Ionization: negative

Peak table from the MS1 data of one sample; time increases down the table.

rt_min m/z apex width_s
49.24 1269.988 1.1e5 17
49.24 1360.674 7.6e4 17
49.24 1450.351 7.0e4 17
49.24 543.151 3.9e4 25
49.24 1177.959 3.2e4 17
49.27 815.198 9.8e6 23
49.27 951.234 1.3e6 22
49.27 1087.268 1.3e6 22
49.27 815.700 5.9e5 22
49.27 407.601 4.6e5 23
49.27 1223.303 4.2e5 18
49.27 271.736 2.1e5 23
49.27 1269.319 1.6e5 17
49.27 1269.652 1.5e5 17
49.27 1451.022 8.6e4 17
49.27 475.619 6.4e4 20
49.30 271.061 8.4e6 28
49.30 135.531 4.3e5 28
49.30 1359.337 1.2e5 18
49.30 679.165 1.1e5 22
49.30 475.870 5.7e4 20
49.30 136.033 5.7e4 22
49.30 317.067 4.9e4 33
49.30 543.637 4.3e4 18
49.30 151.004 4.2e4 28
49.30 203.802 3.2e4 17
49.33 543.129 9.2e6 25
49.33 271.565 4.9e5 25
49.33 181.045 1.8e5 25
49.33 1450.683 1.0e5 15
49.33 1360.843 9.1e4 18
49.33 1450.015 4.6e4 10
49.33 227.071 3.7e4 25
49.36 1359.672 8.7e4 17
49.36 1178.627 8.1e4 15
49.36 1361.017 4.4e4 8
49.36 271.067 3.0e4 28
49.38 816.704 1.2e5 22
49.38 1178.961 6.0e4 22
49.38 1268.649 6.0e4 23
49.38 953.742 5.2e4 22
49.38 1235.800 3.5e4 10
49.41 962.225 1.5e5 12
49.41 851.176 1.2e5 30
49.41 1098.260 9.5e4 25
49.44 838.185 8.7e4 10
49.44 853.148 5.8e4 31
49.44 581.103 5.6e4 17
49.47 765.097 1.4e5 35
49.47 826.190 7.7e4 10
49.47 623.056 3.6e4 35
49.47 1037.166 2.9e4 20
49.50 657.123 9.7e4 13
49.50 611.118 7.6e4 13
49.52 385.054 9.9e4 15
49.52 620.171 6.2e4 16
49.52 491.031 4.6e4 14
49.55 339.049 1.0e5 14
49.88 1145.690 3.5e4 43
49.95 659.395 4.0e4 46
50.09 301.072 2.3e5 18
50.18 573.141 5.5e4 16
50.40 657.123 3.4e4 28
50.45 543.129 3.4e6 15
50.45 271.565 1.8e5 15
50.45 763.099 1.8e5 20
50.45 339.049 1.3e5 26
50.45 491.031 1.1e5 24
50.45 181.044 7.5e4 15
50.45 317.067 7.0e4 23
50.45 611.118 5.9e4 16
50.45 815.199 5.4e4 13
50.47 271.061 3.2e6 20
50.47 135.531 1.7e5 20
50.47 579.107 8.5e4 20
50.47 620.171 7.9e4 28
50.47 385.054 7.7e4 28
50.47 892.240 4.7e4 20
50.47 307.038 2.8e4 20
51.10 301.072 9.7e4 18
51.65 348.103 3.5e4 863
51.92 1145.692 3.6e4 364
52.51 875.330 4.5e4 1048
52.51 659.397 4.4e4 886
56.71 755.109 3.8e4 16
56.74 267.066 1.8e6 18
56.74 535.139 7.3e5 14
56.74 252.043 1.8e5 20
56.74 133.533 9.5e4 18
56.74 335.054 8.2e4 18
56.74 487.035 8.0e4 18
56.74 616.176 5.0e4 20
56.74 313.072 4.1e4 22
56.74 267.570 3.9e4 14
56.77 649.132 3.0e4 16
62.92 681.300 6.3e4 13
64.01 555.131 1.4e5 11
65.93 834.527 5.0e4 459
66.82 742.543 1.3e5 514
66.82 833.523 1.1e5 447
66.82 716.526 9.2e4 517
66.85 824.549 7.7e4 510
66.89 476.279 5.1e4 16
67.65 555.131 2.2e5 13
67.94 476.280 4.2e4 14
68.23 566.349 3.7e4 38
68.87 540.333 2.8e4 46
71.20 758.547 3.8e4 108
75.63 751.379 2.9e4 14
77.79 981.585 9.7e4 35
78.84 687.581 4.7e4 361
79.67 819.530 5.9e4 46
